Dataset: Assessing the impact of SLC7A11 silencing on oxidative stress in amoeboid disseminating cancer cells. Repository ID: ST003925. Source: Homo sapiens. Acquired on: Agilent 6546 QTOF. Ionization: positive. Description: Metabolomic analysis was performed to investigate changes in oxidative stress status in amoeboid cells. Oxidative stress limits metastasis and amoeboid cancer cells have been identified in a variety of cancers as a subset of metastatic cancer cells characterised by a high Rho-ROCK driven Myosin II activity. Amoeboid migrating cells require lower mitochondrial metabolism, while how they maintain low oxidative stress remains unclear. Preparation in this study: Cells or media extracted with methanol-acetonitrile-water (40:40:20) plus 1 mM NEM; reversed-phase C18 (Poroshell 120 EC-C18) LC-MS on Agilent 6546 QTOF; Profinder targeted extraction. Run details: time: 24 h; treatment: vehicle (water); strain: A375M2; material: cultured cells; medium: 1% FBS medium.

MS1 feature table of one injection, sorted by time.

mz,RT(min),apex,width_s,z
186.015,3.30,8.8e3,5,-
284.105,3.30,8.3e3,7,-
148.060,3.30,7.6e3,5,-
446.158,3.30,6.2e3,5,-
229.979,3.30,6.2e3,6,-
431.940,3.30,5.4e3,4,-
399.143,3.32,2.9e4,5,1
212.042,3.32,2.8e4,4,-
136.048,3.32,1.6e4,5,-
234.024,3.32,1.1e4,5,-
123.979,3.32,6.7e3,6,-
752.964,3.32,6.4e3,7,-
114.066,3.32,6.0e3,5,-
250.092,3.33,2.0e4,6,1
633.005,3.33,1.5e4,7,1
140.068,3.33,1.1e4,4,-
136.061,3.33,8.9e3,5,-
237.995,3.33,8.4e3,5,-
298.096,3.33,6.8e3,6,-
122.995,3.33,5.5e3,6,-
611.024,3.35,2.2e4,6,1
129.138,3.35,1.3e4,6,-
589.041,3.35,1.2e4,6,1
112.112,3.35,1.1e4,6,-
197.127,3.35,7.3e3,5,-
119.060,3.38,1.8e4,7,-
125.047,3.38,1.0e4,8,-
448.972,3.38,9.7e3,14,-
108.044,3.38,5.8e3,10,-
112.050,3.40,6.0e3,9,-
447.988,3.40,5.7e3,4,-
109.075,3.42,6.6e3,7,-
426.005,3.42,5.5e3,6,-
110.059,3.43,9.4e3,8,-
474.034,3.45,7.4e3,7,-
292.101,3.47,2.9e4,6,1
348.064,3.47,1.1e4,6,-
370.049,3.47,1.1e4,5,-
214.070,3.47,8.8e3,6,-
197.044,3.47,7.0e3,7,-
